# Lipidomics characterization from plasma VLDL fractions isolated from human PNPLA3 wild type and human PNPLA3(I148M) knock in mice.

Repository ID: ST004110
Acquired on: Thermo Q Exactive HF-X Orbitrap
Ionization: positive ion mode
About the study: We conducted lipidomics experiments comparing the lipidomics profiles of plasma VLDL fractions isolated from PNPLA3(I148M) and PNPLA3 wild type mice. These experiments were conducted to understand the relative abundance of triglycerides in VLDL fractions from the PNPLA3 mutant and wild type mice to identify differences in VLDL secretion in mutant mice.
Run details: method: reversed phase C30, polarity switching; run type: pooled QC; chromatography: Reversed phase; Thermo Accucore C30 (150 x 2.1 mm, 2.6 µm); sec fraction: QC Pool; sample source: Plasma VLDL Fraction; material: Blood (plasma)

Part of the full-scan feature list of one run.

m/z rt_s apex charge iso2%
694.6500 1355 2.8e5 - -
650.6338 1355 2.0e5 - -
1071.9377 1355 2.0e5 - -
517.2560 1356 3.3e5 - -
881.9457 1356 3.2e5 - -
215.0788 1356 3.0e5 - -
1128.1221 1356 2.0e5 - -
967.0418 1356 2.0e5 - -
431.3837 1356 1.9e5 - -
475.3929 1356 1.8e5 - -
995.0737 1357 2.2e5 - -
999.9786 1357 1.9e5 - -
1038.0972 1357 1.9e5 - -
294.2272 1357 1.8e5 - -
771.6716 1357 2.6e5 - -
320.2554 1357 1.8e5 - -
685.4352 1357 1.8e5 - -
924.9664 1357 1.8e5 - -
940.8636 1358 3.2e5 1 -
859.7609 1358 2.3e5 - -
1069.0810 1358 2.3e5 - -
751.7549 1358 2.1e5 - -
219.1448 1358 1.8e5 - -
1085.0761 1358 2.1e5 - -
1008.0483 1358 1.8e5 - -
1010.0663 1359 3.0e5 - -
748.5249 1359 2.6e5 - -
955.9522 1359 2.4e5 - -
834.8457 1359 2.1e5 - -
255.0746 1359 1.9e5 - -
215.1252 1359 3.5e5 - -
551.2400 1359 2.4e5 - -
295.1873 1359 2.0e5 - -
829.7979 1359 2.0e5 - -
1125.1422 1359 1.8e5 - -
785.6879 1359 4.2e5 - -
299.1094 1359 2.5e5 - -
954.0053 1359 2.3e5 - -
725.6875 1359 2.2e5 - -
876.7582 1359 2.2e5 - -
237.1332 1359 1.9e5 - -
255.1446 1359 1.8e5 - -
227.1000 1360 2.9e5 - -
337.1040 1360 2.8e5 - -
739.5727 1360 2.8e5 - -
409.3116 1360 2.6e5 - -
527.4345 1360 2.0e5 - -
802.8201 1360 2.0e5 - -
1112.1050 1360 2.0e5 - -
255.0850 1360 1.8e5 - -
265.1265 1360 1.8e5 - -
376.3180 1360 4.5e5 - -
679.5749 1360 3.4e5 - -
770.6914 1360 2.7e5 - -
443.1826 1360 2.6e5 - -
1057.0450 1360 2.5e5 - -
266.1724 1360 2.3e5 - -
970.0019 1360 2.1e5 - -
758.2211 1360 2.0e5 - -
1024.0437 1360 1.8e5 - -
267.1565 1360 1.8e5 - -
313.1163 1360 1.8e5 - -
942.9752 1360 1.8e5 - -
774.6898 1361 4.9e5 - -
722.5884 1361 3.7e5 - -
374.3023 1361 3.2e5 - -
765.7196 1361 2.6e5 1 -
390.2974 1361 2.4e5 - -
1007.0455 1361 2.4e5 - -
399.3076 1361 1.9e5 - -
207.0851 1361 2.8e5 - -
315.1773 1361 1.8e5 - -
213.1095 1362 2.9e5 - -
1037.0912 1362 2.4e5 - -
747.6793 1362 2.1e5 - -
540.4472 1362 2.0e5 - -
308.2428 1362 1.8e5 - -
223.1168 1362 2.6e5 - -
890.8535 1363 6.9e5 1 -
942.8834 1363 3.2e5 - -
920.8635 1363 4.2e5 1 -
897.9463 1363 1.8e5 - -
914.8527 1364 3.0e5 - -
351.3293 1364 3.5e5 - -
732.7241 1364 2.0e5 - -
475.3930 1364 1.9e5 - -
266.1472 1364 1.9e5 - -
329.0045 1365 4.6e5 - -
266.1961 1365 2.5e5 - -
594.5713 1365 2.2e5 - -
925.9751 1365 1.9e5 - -
759.2218 1365 1.9e5 - -
327.0076 1366 4.6e5 - -
1013.9936 1366 3.4e5 - -
313.1429 1366 3.2e5 - -
778.7827 1366 3.1e5 - -
703.7116 1366 2.9e5 - -
210.1599 1366 2.9e5 - -
265.2382 1366 2.4e5 - -
269.2106 1366 2.3e5 - -
